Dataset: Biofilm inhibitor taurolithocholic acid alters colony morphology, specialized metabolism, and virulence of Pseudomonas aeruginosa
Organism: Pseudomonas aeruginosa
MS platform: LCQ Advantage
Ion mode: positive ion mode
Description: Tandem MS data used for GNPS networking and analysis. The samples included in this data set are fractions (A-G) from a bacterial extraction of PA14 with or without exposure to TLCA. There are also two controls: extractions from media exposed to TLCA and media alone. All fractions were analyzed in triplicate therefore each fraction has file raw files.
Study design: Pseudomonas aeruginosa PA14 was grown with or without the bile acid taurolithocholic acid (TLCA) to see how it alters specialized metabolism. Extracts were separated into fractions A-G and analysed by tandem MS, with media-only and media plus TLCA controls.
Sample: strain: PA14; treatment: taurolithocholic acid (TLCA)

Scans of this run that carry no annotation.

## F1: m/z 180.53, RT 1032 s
162.78[100]
122.79[38]
180.27[20]
162.03[12]
148.90[9]
166.32[5]

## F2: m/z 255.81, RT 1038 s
238.82[100]
238.14[18]
236.93[10]
219.12[7]

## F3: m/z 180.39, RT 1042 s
162.72[100]
122.85[22]
148.94[20]
121.00[18]
180.59[17]
166.88[14]
106.32[9]
143.89[9]
152.42[9]
81.69[6]
149.66[4]
165.74[3]

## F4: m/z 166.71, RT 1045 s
152.65[100]
134.73[90]
166.56[44]
148.72[35]
120.05[31]
133.91[11]
106.00[8]
151.80[5]
74.79[5]

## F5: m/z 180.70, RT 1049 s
162.81[100]
148.62[39]
138.80[21]
122.59[21]
179.07[17]
135.01[17]
130.11[15]
166.37[14]
152.99[8]
105.55[7]
145.10[4]

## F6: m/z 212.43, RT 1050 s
194.92[100]
158.03[32]
176.81[29]
204.71[14]
137.22[12]
169.84[11]
184.71[10]
197.29[9]
195.74[8]
212.75[7]
149.48[6]
124.83[6]
193.88[6]
134.28[5]

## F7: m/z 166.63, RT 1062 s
134.78[100]
152.67[68]
166.68[32]
149.00[21]
150.60[14]
130.48[13]
133.49[11]
98.16[10]
119.89[5]
147.99[4]

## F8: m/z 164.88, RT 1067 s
150.61[100]
132.78[63]
133.75[27]
149.24[22]
102.60[19]
105.79[18]
121.77[13]
164.69[12]
104.99[11]
119.40[9]
131.86[9]
89.87[7]
149.96[3]

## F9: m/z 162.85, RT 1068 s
104.94[100]
106.58[22]
148.59[21]
162.79[11]
103.78[5]
88.84[5]
130.78[4]
72.78[4]
143.85[3]

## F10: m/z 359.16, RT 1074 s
284.09[100]
239.91[99]
340.18[88]
302.87[59]
213.02[53]
330.99[41]
316.29[26]
258.78[24]
309.73[23]

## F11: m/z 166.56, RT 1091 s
152.54[100]
134.75[81]
166.21[24]
148.88[22]
120.22[18]
149.72[11]
109.04[10]
151.77[10]
166.89[9]
130.88[6]
107.01[5]

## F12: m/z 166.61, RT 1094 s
152.61[100]
134.71[87]
166.61[52]
148.93[25]
133.79[15]
106.98[15]
149.77[12]
151.58[7]
130.77[5]
142.29[4]
110.68[3]
108.98[3]

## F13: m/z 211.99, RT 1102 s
148.93[100]
192.85[45]
193.89[34]
150.14[30]
176.61[24]
80.86[14]
182.65[7]
179.71[7]
175.98[7]
136.93[7]
194.86[6]
209.05[6]
151.15[5]
162.82[5]
122.56[5]

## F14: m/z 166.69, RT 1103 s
152.57[100]
134.64[68]
166.40[11]
120.06[7]
148.76[6]
106.84[5]

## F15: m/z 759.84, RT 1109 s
298.37[100]
428.64[55]
300.41[52]
715.33[40]
266.89[35]
712.09[34]
313.43[33]
299.39[32]
360.60[30]
584.70[26]
356.73[25]
415.08[16]
282.04[16]
504.82[16]
415.86[14]
587.90[13]
345.39[12]
390.47[12]
269.04[12]
741.85[11]
371.20[10]
726.83[9]

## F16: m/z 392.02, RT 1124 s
148.98[100]
278.70[71]
166.74[59]
260.34[14]
163.03[11]
279.67[11]
149.96[10]
259.03[6]
112.77[5]
344.88[5]
352.14[4]
373.26[3]

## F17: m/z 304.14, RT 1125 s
286.71[100]
193.11[20]
268.77[18]
257.71[14]
285.04[12]
304.31[12]
243.69[7]
227.91[4]

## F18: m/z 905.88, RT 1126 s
428.79[100]
358.61[74]
298.54[54]
354.80[53]
816.63[39]
357.41[32]
677.14[25]
266.80[24]
284.65[24]
386.04[18]
324.96[18]
887.89[18]
372.63[14]
610.76[12]
502.97[9]
340.75[9]
672.18[9]
791.22[8]
867.17[7]
470.32[7]
344.69[6]
427.94[5]

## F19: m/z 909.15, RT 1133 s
358.65[100]
430.91[76]
429.06[69]
429.90[59]
343.55[54]
431.89[53]
300.75[41]
877.06[40]
282.98[37]
800.74[30]
359.73[27]
298.96[25]
374.35[23]
807.13[19]
326.97[18]
355.73[12]
360.45[10]
626.32[9]
354.71[8]
270.92[8]
445.05[8]
860.51[7]

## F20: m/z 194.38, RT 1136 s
176.62[100]
192.78[57]
159.07[29]
165.90[23]
164.98[9]
89.04[9]
90.93[8]
151.75[5]

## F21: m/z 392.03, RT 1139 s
148.98[100]
166.74[44]
278.79[32]
260.60[18]
279.53[12]
150.01[10]
360.37[6]
346.51[4]
167.93[4]
112.42[4]
259.25[3]

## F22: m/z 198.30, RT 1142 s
186.80[100]
165.55[93]
155.18[80]
179.47[67]
152.72[58]
148.94[55]
180.16[52]
98.90[50]
144.52[38]
169.26[35]
183.37[34]
180.96[22]
162.97[18]

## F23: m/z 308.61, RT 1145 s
290.85[100]
232.84[24]
236.32[15]
293.68[13]
116.65[11]
299.00[8]
289.23[7]
252.84[6]
174.63[5]
291.70[5]
294.76[5]
281.14[4]
306.28[4]

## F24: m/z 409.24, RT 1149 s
378.81[100]
121.08[57]
391.30[43]
373.91[40]
170.04[31]
394.53[28]
362.11[19]
376.29[19]
284.44[18]
184.94[18]
380.31[16]
315.49[13]
323.84[12]
171.02[11]
361.17[8]
390.39[4]

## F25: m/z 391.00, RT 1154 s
149.07[100]
278.80[87]
166.76[61]
260.48[14]
362.98[9]
376.78[5]
278.06[5]
112.55[4]
179.50[4]
353.36[4]
259.57[3]
344.52[3]

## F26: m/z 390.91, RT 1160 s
148.97[100]
278.72[68]
166.76[39]
260.52[23]
180.73[6]
354.09[6]
162.96[6]
332.07[3]
343.06[3]

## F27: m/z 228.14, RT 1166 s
192.87[100]
174.95[63]
210.88[61]
210.20[40]
132.86[15]
150.79[14]
110.72[8]
136.98[7]
228.22[6]
154.65[6]
182.02[5]
146.90[4]
119.02[4]
108.61[4]
80.81[3]
175.62[3]
106.74[3]
133.59[3]
121.03[3]

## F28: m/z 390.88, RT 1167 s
149.06[100]
278.69[89]
166.73[51]
376.92[11]
180.74[8]
260.68[8]
352.47[7]
165.95[6]
353.80[4]
345.00[4]
163.00[4]
361.49[4]

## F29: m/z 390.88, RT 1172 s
148.98[100]
278.74[87]
166.82[54]
260.24[18]
226.96[7]
180.51[7]
380.70[6]
376.63[6]
260.94[5]
161.80[4]
121.03[4]
112.71[4]
325.04[4]
166.02[3]

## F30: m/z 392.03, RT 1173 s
149.00[100]
278.76[46]
166.75[43]
374.75[10]
279.74[9]
355.34[6]
260.53[5]
198.59[4]
150.09[4]
259.44[4]
162.85[3]
314.80[3]
261.56[3]
362.87[3]
237.79[3]
277.40[3]

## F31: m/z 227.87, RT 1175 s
210.90[100]
192.84[98]
174.96[81]
209.90[11]
208.63[9]
128.68[8]
127.01[7]
228.11[4]
157.68[4]
113.18[4]
140.84[3]
108.85[3]
69.00[3]
114.83[3]

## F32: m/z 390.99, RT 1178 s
148.99[100]
278.77[67]
166.79[56]
260.51[20]
212.21[8]
112.65[8]
346.11[7]
259.49[6]
163.07[5]
309.22[4]
354.96[4]
180.04[4]
278.06[3]
288.06[3]

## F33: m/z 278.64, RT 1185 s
204.68[100]
207.24[19]
260.04[18]
184.44[14]
264.21[13]
214.91[11]
260.91[9]
220.79[8]
217.71[8]
222.70[7]
147.95[7]
250.21[7]
249.43[6]
239.52[6]
245.92[6]
186.25[6]
278.99[5]
110.79[4]

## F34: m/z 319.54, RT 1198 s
302.76[100]
304.23[18]
289.82[14]
212.68[7]
232.18[7]
286.97[6]
273.09[6]
291.02[6]
249.90[5]
164.68[4]
305.08[4]
243.91[4]
207.34[3]

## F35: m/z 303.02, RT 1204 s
212.79[100]
140.73[34]
285.88[33]
284.35[26]
118.86[22]
288.49[21]
241.05[15]
210.07[15]
285.11[13]
295.90[12]
118.07[10]
172.76[9]
228.77[9]
90.90[8]
184.63[8]
287.75[8]
168.90[7]
257.06[5]
261.41[5]
247.03[3]

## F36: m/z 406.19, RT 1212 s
390.14[100]
397.42[52]
391.03[39]
172.89[31]
372.10[27]
387.61[21]
307.64[16]
344.53[15]
388.89[14]
268.84[10]
406.42[8]
222.88[6]
232.92[5]

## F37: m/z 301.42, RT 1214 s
240.07[100]
241.14[24]
299.15[17]
283.77[11]
284.72[9]
254.49[8]
268.67[4]
282.82[3]
205.00[3]

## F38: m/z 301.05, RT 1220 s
240.15[100]
282.72[12]
264.80[10]
239.42[3]
272.49[3]

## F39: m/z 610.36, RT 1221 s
358.80[100]
354.80[37]
534.84[23]
531.52[22]
385.95[15]
564.12[14]
529.66[12]
285.07[11]
267.08[10]
489.91[9]
199.00[6]

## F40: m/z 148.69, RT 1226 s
116.65[100]
134.28[20]
115.93[10]
130.68[7]
93.02[6]
134.88[4]
148.79[4]

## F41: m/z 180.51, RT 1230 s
162.86[100]
120.84[24]
166.62[22]
104.85[16]
124.48[15]
83.66[15]
122.89[11]
165.46[4]

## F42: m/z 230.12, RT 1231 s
212.06[100]
230.04[91]
210.88[37]
194.89[32]
212.71[28]
153.50[12]
70.87[8]
166.98[8]
71.88[8]
185.02[6]
190.09[5]

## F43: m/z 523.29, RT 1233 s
515.25[100]
443.09[54]
505.18[43]
508.57[42]
503.75[39]
505.93[36]
355.21[33]
288.56[33]
300.08[32]
523.36[32]
175.16[31]
177.01[29]
397.20[28]
345.11[27]
389.45[27]
364.18[26]
460.76[15]
302.43[9]
361.17[7]
506.95[7]
260.87[5]

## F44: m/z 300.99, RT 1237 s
240.09[100]
282.91[15]
169.25[14]
301.21[13]
265.22[12]
286.32[10]
185.28[9]
268.58[7]
188.64[7]
278.04[6]
247.19[6]
140.65[6]
284.65[5]
253.96[5]
230.67[5]
272.14[4]
270.81[4]
283.91[3]

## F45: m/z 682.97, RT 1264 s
370.11[100]
619.76[55]
588.24[48]
402.00[40]
384.35[38]
387.73[36]
386.55[34]
370.73[30]
621.33[29]
537.91[21]
222.90[15]
401.37[14]
651.13[14]
350.39[12]
591.79[11]
232.15[11]
282.97[4]

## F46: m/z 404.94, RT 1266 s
387.12[100]
358.84[16]
369.17[11]
292.11[10]
376.06[7]
235.03[6]
290.04[6]
372.76[5]
287.43[4]

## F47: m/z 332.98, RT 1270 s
315.03[100]
296.04[91]
315.88[60]
313.71[40]
333.28[29]
296.86[25]
229.89[24]
294.77[23]
254.03[23]
148.85[17]
203.75[14]
262.91[12]
305.61[8]
268.93[7]
124.64[6]
285.41[5]
282.25[5]
264.92[4]

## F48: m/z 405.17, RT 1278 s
387.12[100]
386.48[43]
368.92[14]
276.81[14]
369.76[12]
375.38[10]
398.97[9]
229.86[7]
294.01[6]
360.10[6]
281.68[4]
361.93[4]
382.02[4]
376.75[3]

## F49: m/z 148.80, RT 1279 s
116.72[100]
134.53[39]
114.71[16]
130.80[12]
72.80[5]
101.91[4]

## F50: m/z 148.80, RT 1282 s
116.59[100]
134.46[31]
148.55[17]
84.88[9]
104.96[9]
106.65[6]

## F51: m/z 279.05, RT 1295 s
204.61[100]
148.96[21]
203.75[16]
262.39[10]
152.75[10]
246.57[8]
80.90[8]
166.67[7]
231.88[6]
228.91[4]
249.96[4]
242.31[4]
132.89[4]

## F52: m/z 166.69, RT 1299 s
152.55[100]
134.59[72]
166.63[42]
148.63[38]
151.54[28]
119.98[10]
74.83[9]
164.95[5]

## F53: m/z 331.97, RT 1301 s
314.64[100]
148.77[28]
294.52[27]
296.05[25]
295.32[22]
202.42[13]
300.55[12]
222.95[10]
160.93[6]
203.03[6]
320.77[5]
313.61[4]
287.94[4]
332.30[4]
269.79[3]

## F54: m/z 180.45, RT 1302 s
162.86[100]
135.14[16]
148.92[15]
122.81[14]
180.33[11]

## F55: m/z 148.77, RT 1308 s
116.68[100]
134.47[33]
148.45[18]
115.95[8]
106.75[6]
130.12[6]

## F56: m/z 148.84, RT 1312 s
116.65[100]
134.57[38]
148.54[13]
72.66[6]
104.93[5]
115.38[5]
129.74[3]

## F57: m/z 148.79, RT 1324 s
116.67[100]
134.70[71]
116.01[19]
148.60[18]
129.98[5]
130.85[5]
104.78[5]

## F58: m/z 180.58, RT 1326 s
162.79[100]
120.94[50]
122.74[48]
148.67[29]
166.65[27]
149.98[14]
134.68[14]
151.74[11]
137.83[5]

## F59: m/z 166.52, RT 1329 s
152.56[100]
134.80[60]
166.22[33]
148.20[19]
119.81[14]
133.60[12]
143.70[12]
130.71[9]
82.98[8]
151.65[7]
104.94[7]
148.93[7]
146.98[6]
166.90[5]
124.83[4]
150.60[3]

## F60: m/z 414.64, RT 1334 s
369.07[100]
413.05[66]
400.52[50]
385.99[30]
301.79[25]
396.91[21]
361.72[12]
272.73[9]
405.40[9]
384.91[7]
386.78[6]
378.85[6]
397.70[5]
376.06[5]
344.25[5]
398.82[4]
288.27[4]
170.26[4]
326.32[4]
354.05[3]

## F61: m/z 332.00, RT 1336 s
295.99[100]
314.15[42]
294.90[34]
313.16[32]
278.05[13]
276.74[10]
202.44[8]
184.76[6]
156.87[4]

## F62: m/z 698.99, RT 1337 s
369.19[100]
400.25[32]
294.89[22]
672.84[21]
397.20[17]
386.33[16]
669.93[16]
680.81[16]
641.00[14]
383.89[12]
381.94[7]
585.51[7]
613.83[5]
224.86[5]
385.00[5]
567.99[5]
682.71[4]
404.66[4]
373.05[3]

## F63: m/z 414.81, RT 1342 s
400.54[100]
386.23[59]
369.38[46]
399.48[29]
385.20[24]
405.88[22]
325.94[20]
393.54[19]
379.09[18]
300.85[15]
386.83[12]
226.67[11]
118.92[11]
241.77[8]
380.04[7]
404.79[7]
384.08[7]
201.66[6]
126.76[6]
371.76[6]
373.71[5]
230.59[5]
